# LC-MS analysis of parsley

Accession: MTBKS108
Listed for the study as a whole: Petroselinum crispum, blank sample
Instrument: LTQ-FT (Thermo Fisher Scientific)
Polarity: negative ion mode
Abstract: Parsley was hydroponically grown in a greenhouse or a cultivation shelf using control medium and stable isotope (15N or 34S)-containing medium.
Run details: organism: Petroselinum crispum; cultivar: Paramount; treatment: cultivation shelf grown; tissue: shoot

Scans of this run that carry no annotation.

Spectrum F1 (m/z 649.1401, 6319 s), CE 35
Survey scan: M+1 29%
394.8336 ... 4733 | 481.1441 ... 5029 | 516.9803 ... 9921 | 517.7236 ... 3674 | 518.4649 ... 4157 | 519.2183 ... 9999
560.3290 ... 4135 | 562.9567 ... 6982 | 610.5709 ... 5439 | 612.6535 ... 7504

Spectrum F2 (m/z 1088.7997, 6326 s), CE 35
519.2168 ... 9999 | 560.3258 ... 4433 | 561.2010 ... 5864 | 610.5708 ... 5351 | 614.1741 ... 5761 | 677.0289 ... 6440
690.9492 ... 6254 | 750.2175 ... 7865 | 843.1136 ... 8666 | 959.6831 ... 7177

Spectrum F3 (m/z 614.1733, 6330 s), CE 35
480.1762 ... 3742 | 480.4966 ... 3527 | 516.9772 ... 9999 | 519.2155 ... 4960 | 548.4906 ... 3938 | 552.7591 ... 8119
559.4538 ... 4013 | 560.3271 ... 6132 | 561.2003 ... 7607 | 610.5707 ... 7104

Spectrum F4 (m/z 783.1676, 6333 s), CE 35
481.1417 ... 3803 | 516.9760 ... 8373 | 519.2219 ... 3816 | 552.7435 ... 4140 | 560.3294 ... 5165 | 561.2032 ... 3982
562.9581 ... 6557 | 610.5742 ... 5878 | 612.6548 ... 9999 | 675.7589 ... 4592

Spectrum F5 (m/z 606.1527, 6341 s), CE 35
263.2225 ... 2866 | 479.8550 ... 3440 | 481.1404 ... 4152 | 516.8561 ... 2407 | 517.3248 ... 2087 | 517.7230 ... 9999
552.7674 ... 4282 | 560.3275 ... 5395 | 561.1964 ... 5473 | 562.9602 ... 6459

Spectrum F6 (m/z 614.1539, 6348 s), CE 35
450.5067 ... 4040 | 481.1367 ... 4455 | 483.1953 ... 2062 | 516.9764 ... 7167 | 517.0831 ... 1913 | 517.3455 ... 2251
517.7213 ... 9999 | 534.8977 ... 2010 | 562.9587 ... 7748 | 563.8375 ... 3132

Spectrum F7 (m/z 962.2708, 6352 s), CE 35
516.9773 ... 5419 | 517.7234 ... 7382 | 519.2177 ... 9999 | 610.5656 ... 5063 | 612.6531 ... 7031 | 614.7508 ... 6205
677.0213 ... 5185 | 747.0969 ... 8080 | 959.7009 ... 5742 | 962.2653 ... 7031

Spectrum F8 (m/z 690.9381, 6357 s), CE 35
279.7502 ... 3716 | 325.1559 ... 6196 | 475.7183 ... 3463 | 481.8678 ... 3294 | 482.0003 ... 3065 | 484.1149 ... 3083
529.6915 ... 3893 | 552.7626 ... 6788 | 610.5732 ... 9999 | 677.0247 ... 6201

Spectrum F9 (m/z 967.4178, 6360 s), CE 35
479.8513 ... 5146 | 516.9781 ... 8739 | 519.2165 ... 9999 | 552.7646 ... 5917 | 562.9574 ... 6235 | 563.8403 ... 6576
612.6530 ... 9442 | 750.2159 ... 8134 | 843.1143 ... 7011 | 964.8447 ... 9984

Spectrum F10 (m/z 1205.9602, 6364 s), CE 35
516.9756 ... 9726 | 519.2181 ... 9350 | 552.7542 ... 7074 | 612.6537 ... 9999 | 614.7456 ... 6786 | 677.0275 ... 7748
747.0952 ... 8564 | 750.2178 ... 8232 | 962.2702 ... 9042 | 1127.6555 ... 7441

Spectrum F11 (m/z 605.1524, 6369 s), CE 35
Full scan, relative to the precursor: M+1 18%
269.0451 ... 6503 | 479.8506 ... 5834 | 502.4854 ... 5410 | 516.9766 ... 9999 | 517.5945 ... 5087 | 519.2209 ... 5810
527.3849 ... 4675 | 552.7348 ... 9604 | 563.1434 ... 5288 | 563.8400 ... 7499

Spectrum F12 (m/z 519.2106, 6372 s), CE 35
132.1365 ... 2759 | 136.0003 ... 3186 | 236.7400 ... 2499 | 296.0347 ... 2315 | 449.9396 ... 3017 | 501.0918 ... 3488
502.5093 ... 3813 | 516.9792 ... 9999 | 517.1548 ... 2749 | 517.4691 ... 2619

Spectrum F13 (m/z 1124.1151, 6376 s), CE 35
516.9781 ... 7660 | 519.2157 ... 9999 | 552.7676 ... 6445 | 562.9537 ... 8129 | 610.5767 ... 6230 | 614.1840 ... 8442
614.7512 ... 5663 | 690.9514 ... 7885 | 964.8430 ... 9740 | 1124.1090 ... 4443

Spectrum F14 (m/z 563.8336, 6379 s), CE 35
450.5124 ... 4370 | 480.4944 ... 4992 | 516.9793 ... 7304 | 518.4665 ... 5341 | 518.8450 ... 3913 | 519.2181 ... 5331
552.7513 ... 6313 | 560.3246 ... 4751 | 561.6445 ... 3540 | 562.0802 ... 9999

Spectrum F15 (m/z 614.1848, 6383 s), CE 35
483.7284 ... 2807 | 502.5221 ... 3291 | 516.9778 ... 6274 | 518.8434 ... 3325 | 519.2173 ... 9999 | 552.7725 ... 5327
560.3275 ... 3672 | 562.9603 ... 5034 | 563.8441 ... 4008 | 614.1892 ... 3593

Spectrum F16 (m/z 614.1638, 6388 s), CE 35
289.3067 ... 3112 | 483.7263 ... 7841 | 514.9197 ... 3008 | 516.9810 ... 8778 | 519.2175 ... 9999 | 519.5974 ... 3303
560.3264 ... 6962 | 560.7664 ... 4106 | 563.8420 ... 7118 | 612.6526 ... 9018

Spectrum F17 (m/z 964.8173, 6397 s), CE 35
516.9786 ... 9350 | 520.2187 ... 4040 | 552.7677 ... 6030 | 562.0771 ... 9999 | 612.6521 ... 8466 | 614.1873 ... 7177
677.0226 ... 6723 | 690.9543 ... 6611 | 847.0721 ... 5580 | 962.2516 ... 5966

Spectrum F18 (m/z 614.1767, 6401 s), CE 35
502.5161 ... 5078 | 516.9791 ... 9999 | 518.0911 ... 3637 | 518.4693 ... 4965 | 519.5954 ... 4401 | 552.7685 ... 4548
561.1982 ... 8114 | 562.5232 ... 3872 | 562.9583 ... 9594 | 563.8391 ... 5746

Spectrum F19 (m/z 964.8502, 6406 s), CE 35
481.1385 ... 6693 | 517.7237 ... 9999 | 518.0968 ... 4321 | 518.4769 ... 4549 | 552.7582 ... 4404 | 561.2035 ... 4493
562.9580 ... 8814 | 614.1785 ... 7085 | 690.9526 ... 7309 | 789.6580 ... 4425

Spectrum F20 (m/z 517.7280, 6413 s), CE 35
262.9327 ... 3929 | 291.8750 ... 3730 | 388.8570 ... 4000 | 388.9227 ... 4158 | 421.4778 ... 3904 | 469.8300 ... 4416
479.8596 ... 9999 | 480.4902 ... 9925 | 502.5041 ... 8807 | 517.7295 ... 6821

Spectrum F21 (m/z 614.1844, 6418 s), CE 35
325.1616 ... 3762 | 480.5024 ... 2413 | 517.3669 ... 1992 | 517.7238 ... 9999 | 552.7637 ... 4170 | 559.4563 ... 4433
560.7577 ... 3178 | 562.9581 ... 8022 | 612.6559 ... 6962 | 614.1782 ... 4455
